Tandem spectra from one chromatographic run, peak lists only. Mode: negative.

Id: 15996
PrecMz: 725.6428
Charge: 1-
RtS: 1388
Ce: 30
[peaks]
- (70.967 25)
- (71.880 23)
- (72.061 21)
- (72.072 26)
- (85.879 25)
- (86.993 25)
- (93.017 100)
- (112.985 42)
- (259.001 24)
- (335.683 25)
- (403.940 26)
END

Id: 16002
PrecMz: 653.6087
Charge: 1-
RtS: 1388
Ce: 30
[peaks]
- (61.063 10)
- (84.877 10)
- (93.017 100)
- (109.895 11)
- (135.099 11)
- (202.227 11)
- (311.275 11)
- (422.419 12)
- (424.201 12)
- (492.262 12)
- (536.715 12)
- (653.608 60)
END

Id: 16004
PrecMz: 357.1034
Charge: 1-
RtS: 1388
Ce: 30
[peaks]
- (68.994 22)
- (112.984 100)
END

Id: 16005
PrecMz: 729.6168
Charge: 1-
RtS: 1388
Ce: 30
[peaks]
- (53.918 89)
- (189.839 78)
- (249.273 85)
- (373.959 100)
- (395.350 88)
- (603.485 94)
END

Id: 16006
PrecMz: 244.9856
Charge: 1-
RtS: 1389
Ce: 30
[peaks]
- (112.984 3)
- (118.923 8)
- (180.989 100)
END

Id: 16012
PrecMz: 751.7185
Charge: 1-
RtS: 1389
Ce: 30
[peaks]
- (58.989 9)
- (76.986 8)
- (78.087 8)
- (91.084 11)
- (93.017 100)
- (141.030 8)
- (210.967 10)
- (224.008 16)
- (224.020 18)
- (338.237 9)
- (412.220 11)
- (496.451 9)
- (732.762 10)
- (751.719 51)
END

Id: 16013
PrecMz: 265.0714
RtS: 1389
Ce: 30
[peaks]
- (96.959 19)
- (112.984 100)
- (129.013 18)
- (130.891 12)
- (132.879 20)
- (170.947 25)
- (189.143 10)
- (193.982 12)
- (221.892 11)
- (229.094 13)
END

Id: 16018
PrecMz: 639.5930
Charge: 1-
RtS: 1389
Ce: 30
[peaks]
- (63.901 2)
- (71.066 2)
- (80.900 2)
- (91.021 4)
- (93.017 100)
- (94.996 2)
- (112.131 3)
- (145.976 2)
- (152.882 2)
- (235.111 2)
- (415.118 3)
- (619.586 6)
- (639.593 71)
END

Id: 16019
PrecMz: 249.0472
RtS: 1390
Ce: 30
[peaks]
- (112.984 82)
- (154.973 100)
- (249.044 25)
END

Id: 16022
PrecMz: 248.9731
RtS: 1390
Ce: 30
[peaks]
- (112.985 2)
- (154.973 2)
- (248.973 100)
END

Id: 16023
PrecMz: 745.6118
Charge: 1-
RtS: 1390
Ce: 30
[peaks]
- (66.917 79)
- (87.018 85)
- (112.985 87)
- (213.894 95)
- (273.995 74)
- (338.122 77)
- (474.366 75)
- (603.769 100)
- (689.972 88)
END

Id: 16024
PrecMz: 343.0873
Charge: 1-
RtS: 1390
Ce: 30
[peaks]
- (68.994 24)
- (112.984 100)
- (221.198 3)
- (221.212 7)
END

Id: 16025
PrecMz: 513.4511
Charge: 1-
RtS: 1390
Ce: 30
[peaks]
- (65.927 5)
- (75.008 5)
- (91.021 8)
- (93.017 100)
- (102.119 7)
- (112.985 10)
- (138.060 5)
- (212.022 4)
- (443.693 5)
- (493.445 13)
- (513.451 92)
END

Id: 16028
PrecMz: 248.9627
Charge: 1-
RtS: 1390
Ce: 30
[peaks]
- (112.985 68)
- (154.973 100)
END

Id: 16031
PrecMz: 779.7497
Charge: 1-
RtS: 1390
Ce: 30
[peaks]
- (93.017 100)
- (95.900 13)
- (104.129 15)
- (111.115 12)
- (112.984 21)
- (120.938 12)
- (141.142 11)
- (158.087 13)
- (172.175 12)
- (193.827 12)
- (193.836 14)
- (220.961 11)
- (324.733 12)
- (368.352 13)
- (517.727 14)
- (731.013 19)
- (779.748 35)
END

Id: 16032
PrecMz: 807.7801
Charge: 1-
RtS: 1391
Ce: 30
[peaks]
- (61.893 15)
- (75.050 13)
- (91.021 12)
- (93.016 100)
- (114.894 16)
- (127.118 11)
- (130.076 12)
- (132.080 13)
- (334.305 14)
- (437.418 15)
- (530.677 13)
- (695.372 14)
- (735.596 15)
- (780.990 14)
- (807.779 36)
END

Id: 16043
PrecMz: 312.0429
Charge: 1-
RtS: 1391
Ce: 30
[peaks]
- (68.994 16)
- (112.984 100)
- (223.742 3)
END

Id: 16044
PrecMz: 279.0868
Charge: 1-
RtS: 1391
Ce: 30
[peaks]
- (50.944 7)
- (58.051 7)
- (61.987 7)
- (113.035 7)
- (115.050 18)
- (118.991 13)
- (128.009 42)
- (148.015 8)
- (165.078 7)
- (187.120 16)
- (191.949 8)
- (194.878 7)
- (214.857 7)
- (215.115 100)
- (243.110 93)
END

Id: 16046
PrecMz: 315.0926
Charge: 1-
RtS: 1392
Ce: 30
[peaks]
- (68.994 24)
- (112.984 100)
END

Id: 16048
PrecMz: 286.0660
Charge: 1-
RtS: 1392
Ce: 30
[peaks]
- (68.994 26)
- (106.985 6)
- (112.984 100)
- (217.979 4)
END

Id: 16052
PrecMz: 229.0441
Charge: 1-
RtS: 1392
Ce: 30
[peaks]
- (68.994 29)
- (87.055 3)
- (112.984 100)
- (113.034 3)
- (115.050 4)
- (196.915 3)
END

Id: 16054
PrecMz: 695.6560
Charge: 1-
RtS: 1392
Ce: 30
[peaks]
- (89.002 4)
- (91.021 6)
- (93.017 100)
- (105.896 4)
- (157.048 3)
- (211.845 4)
- (213.944 4)
- (433.095 4)
- (506.439 4)
- (598.603 4)
- (600.330 4)
- (695.655 59)
END

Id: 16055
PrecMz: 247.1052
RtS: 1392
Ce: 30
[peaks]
- (57.033 8)
- (59.049 20)
- (66.918 4)
- (87.055 17)
- (103.039 12)
- (112.984 7)
- (113.035 100)
- (139.949 4)
- (178.949 6)
- (183.020 3)
- (201.099 39)
- (223.961 39)
END

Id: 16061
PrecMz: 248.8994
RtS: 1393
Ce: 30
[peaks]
- (112.984 80)
- (154.973 100)
END

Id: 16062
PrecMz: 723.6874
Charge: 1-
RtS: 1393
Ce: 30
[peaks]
- (90.099 6)
- (91.021 8)
- (93.017 100)
- (96.016 7)
- (688.240 6)
- (723.688 59)
END

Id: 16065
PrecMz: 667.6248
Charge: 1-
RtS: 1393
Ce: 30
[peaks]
- (89.048 3)
- (91.021 8)
- (92.063 3)
- (93.017 100)
- (100.079 3)
- (165.800 3)
- (222.032 8)
- (222.046 9)
- (313.721 3)
- (359.978 3)
- (495.474 3)
- (647.615 6)
- (667.624 65)
END

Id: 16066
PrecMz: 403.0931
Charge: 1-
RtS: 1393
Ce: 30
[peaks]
- (52.026 3)
- (57.969 3)
- (82.114 3)
- (100.932 74)
- (112.984 16)
- (115.920 100)
- (127.037 6)
- (154.932 5)
- (158.975 70)
- (223.256 4)
- (223.265 17)
- (233.730 4)
- (263.278 4)
- (271.280 4)
END

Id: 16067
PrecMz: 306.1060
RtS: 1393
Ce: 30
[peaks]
- (61.987 100)
- (247.980 3)
END

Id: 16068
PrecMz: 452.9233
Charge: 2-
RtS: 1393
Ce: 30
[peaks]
- (63.745 5)
- (84.990 6)
- (110.543 4)
- (112.985 100)
- (154.973 6)
- (180.973 26)
- (221.585 8)
- (221.600 20)
- (247.157 4)
- (248.961 16)
- (251.738 5)
- (293.184 5)
- (301.524 8)
- (393.246 4)
- (397.727 4)
- (409.649 5)
- (520.141 4)
- (610.251 5)
- (699.532 5)
- (751.892 4)
- (778.409 4)
- (875.888 5)
END

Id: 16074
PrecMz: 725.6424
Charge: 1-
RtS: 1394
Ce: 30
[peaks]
- (53.074 22)
- (85.004 25)
- (93.017 100)
- (112.985 45)
- (180.973 26)
- (207.037 26)
- (257.723 27)
- (258.053 26)
- (265.749 27)
- (266.019 25)
- (321.850 26)
- (433.719 26)
- (553.736 28)
- (566.892 26)
- (592.340 26)
END

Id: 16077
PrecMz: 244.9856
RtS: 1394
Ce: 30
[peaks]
- (112.984 3)
- (118.923 8)
- (180.989 100)
END

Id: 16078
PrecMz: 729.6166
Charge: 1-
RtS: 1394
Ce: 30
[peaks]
- (50.902 22)
- (75.110 21)
- (100.976 24)
- (136.906 27)
- (162.131 24)
- (223.815 100)
- (394.311 31)
- (501.580 24)
- (654.002 27)
- (683.612 41)
END

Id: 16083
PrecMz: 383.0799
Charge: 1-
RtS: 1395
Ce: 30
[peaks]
- (68.994 13)
- (112.985 100)
- (200.928 2)
- (224.008 3)
- (224.019 6)
- (291.888 2)
END

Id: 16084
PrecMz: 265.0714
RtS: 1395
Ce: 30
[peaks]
- (68.995 10)
- (74.985 12)
- (96.959 16)
- (112.985 100)
- (113.034 13)
- (128.009 14)
- (129.013 17)
- (132.879 22)
- (158.040 11)
- (170.947 30)
- (187.849 12)
- (229.094 25)
END

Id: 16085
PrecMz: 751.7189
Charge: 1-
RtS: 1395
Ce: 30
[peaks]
- (91.021 9)
- (91.076 7)
- (93.017 100)
- (185.849 7)
- (361.410 7)
- (362.956 8)
- (751.720 39)
END

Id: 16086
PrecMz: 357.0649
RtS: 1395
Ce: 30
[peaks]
- (68.994 21)
- (112.984 100)
END

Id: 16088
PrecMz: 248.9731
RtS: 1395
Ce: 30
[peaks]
- (112.984 2)
- (154.973 2)
- (221.132 1)
- (248.973 100)
END

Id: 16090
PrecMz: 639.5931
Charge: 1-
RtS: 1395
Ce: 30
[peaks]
- (64.091 2)
- (91.021 4)
- (93.017 100)
- (159.916 2)
- (166.843 3)
- (224.105 9)
- (238.207 2)
- (259.089 2)
- (438.852 3)
- (492.860 3)
- (619.587 7)
- (639.592 69)
END

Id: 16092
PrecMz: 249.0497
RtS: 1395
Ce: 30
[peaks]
- (112.985 91)
- (154.973 100)
END

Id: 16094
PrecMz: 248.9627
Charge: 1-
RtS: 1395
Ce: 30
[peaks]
- (112.984 83)
- (154.973 100)
END

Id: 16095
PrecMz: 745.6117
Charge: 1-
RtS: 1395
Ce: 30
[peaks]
- (53.922 60)
- (56.968 64)
- (70.912 66)
- (75.023 66)
- (106.139 62)
- (169.915 61)
- (367.876 74)
- (561.931 83)
- (699.607 100)
END

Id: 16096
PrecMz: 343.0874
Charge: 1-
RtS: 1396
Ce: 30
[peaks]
- (68.994 23)
- (112.984 100)
- (221.201 7)
END

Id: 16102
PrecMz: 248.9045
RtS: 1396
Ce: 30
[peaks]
- (112.984 79)
- (154.973 100)
- (248.903 28)
END

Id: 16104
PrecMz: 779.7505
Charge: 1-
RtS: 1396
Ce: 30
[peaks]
- (58.901 13)
- (93.017 100)
- (102.118 14)
- (112.985 17)
- (203.938 17)
- (284.978 13)
- (351.882 15)
- (360.158 13)
- (702.155 16)
- (720.475 13)
- (746.558 17)
- (753.222 13)
- (779.751 31)
END

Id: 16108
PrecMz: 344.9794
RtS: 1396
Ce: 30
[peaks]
- (57.079 5)
- (68.994 15)
- (93.017 11)
- (112.985 40)
- (134.044 5)
- (220.742 50)
- (280.983 100)
- (329.336 5)
END

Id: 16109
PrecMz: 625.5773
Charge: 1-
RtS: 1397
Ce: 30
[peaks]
- (51.040 14)
- (92.883 13)
- (93.017 100)
- (221.166 13)
- (288.087 14)
- (315.844 14)
- (458.034 15)
- (625.577 98)
END

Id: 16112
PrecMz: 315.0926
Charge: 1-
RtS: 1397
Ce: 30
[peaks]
- (68.994 23)
- (112.984 100)
END

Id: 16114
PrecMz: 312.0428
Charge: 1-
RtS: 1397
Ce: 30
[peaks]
- (68.994 15)
- (112.984 100)
- (223.744 3)
END

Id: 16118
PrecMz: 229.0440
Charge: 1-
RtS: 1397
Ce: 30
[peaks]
- (68.994 28)
- (87.055 3)
- (112.984 100)
- (113.034 3)
- (115.050 3)
- (196.915 2)
END

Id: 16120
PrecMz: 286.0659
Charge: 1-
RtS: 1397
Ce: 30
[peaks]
- (68.994 22)
- (106.985 7)
- (112.984 100)
- (217.979 5)
- (223.100 3)
END

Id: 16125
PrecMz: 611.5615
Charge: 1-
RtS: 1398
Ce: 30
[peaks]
- (67.951 3)
- (91.021 5)
- (93.017 100)
- (94.996 2)
- (591.554 5)
- (611.561 75)
END

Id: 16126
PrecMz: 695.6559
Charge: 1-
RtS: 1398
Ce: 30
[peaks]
- (59.062 4)
- (69.081 5)
- (91.021 11)
- (93.017 100)
- (168.975 4)
- (460.022 5)
- (639.715 4)
- (675.648 7)
- (695.656 58)
END

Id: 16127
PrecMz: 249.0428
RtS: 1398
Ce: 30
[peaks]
- (112.984 84)
- (154.973 100)
END

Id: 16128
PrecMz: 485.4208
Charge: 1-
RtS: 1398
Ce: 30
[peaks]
- (56.977 5)
- (59.946 5)
- (67.932 5)
- (68.946 5)
- (71.090 5)
- (82.115 5)
- (88.097 4)
- (93.017 82)
- (112.984 25)
- (155.132 5)
- (254.715 5)
- (443.477 5)
- (465.414 15)
- (485.420 100)
END

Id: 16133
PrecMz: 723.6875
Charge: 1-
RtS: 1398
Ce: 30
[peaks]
- (77.897 5)
- (91.021 10)
- (93.017 100)
- (97.113 5)
- (102.111 5)
- (108.973 5)
- (113.029 5)
- (142.174 6)
- (151.961 6)
- (259.045 5)
- (289.837 6)
- (581.223 5)
- (583.192 6)
- (620.120 5)
- (632.045 5)
- (700.218 6)
- (723.689 64)
END

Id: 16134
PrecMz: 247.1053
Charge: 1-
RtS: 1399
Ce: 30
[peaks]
- (57.033 10)
- (57.078 3)
- (59.049 17)
- (66.973 3)
- (68.994 4)
- (87.055 21)
- (93.016 3)
- (103.039 12)
- (112.984 4)
- (113.035 100)
- (114.872 3)
- (139.883 3)
- (143.045 3)
- (189.171 3)
- (201.099 40)
- (223.961 41)
END

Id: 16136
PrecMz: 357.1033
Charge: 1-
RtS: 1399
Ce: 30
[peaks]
- (68.994 23)
- (112.984 100)
END

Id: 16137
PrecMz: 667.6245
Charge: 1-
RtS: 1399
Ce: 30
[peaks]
- (50.054 3)
- (50.936 3)
- (81.951 3)
- (91.021 3)
- (93.017 100)
- (196.868 3)
- (218.920 3)
- (222.039 17)
- (231.862 3)
- (281.274 3)
- (647.621 4)
- (667.624 61)
END

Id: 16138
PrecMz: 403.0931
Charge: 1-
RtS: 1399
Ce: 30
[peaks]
- (63.960 3)
- (63.995 4)
- (65.923 5)
- (78.073 4)
- (100.933 83)
- (104.111 5)
- (112.985 16)
- (115.049 3)
- (115.920 100)
- (127.037 10)
- (154.932 5)
- (158.975 64)
- (199.022 4)
- (223.258 6)
- (223.271 9)
- (396.471 4)
END

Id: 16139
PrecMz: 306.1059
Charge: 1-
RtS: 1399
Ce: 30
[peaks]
- (61.987 100)
- (220.830 15)
- (247.980 3)
END

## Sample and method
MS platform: Thermo Q Exactive HF-X Orbitrap
Sample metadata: method: reversed phase C30, polarity switching; run type: pooled QC; sample source: Plasma VLDL Fraction; material: Blood (plasma); sec fraction: QC Pool; chromatography: Reversed phase; Thermo Accucore C30 (150 x 2.1 mm, 2.6 µm)
Study: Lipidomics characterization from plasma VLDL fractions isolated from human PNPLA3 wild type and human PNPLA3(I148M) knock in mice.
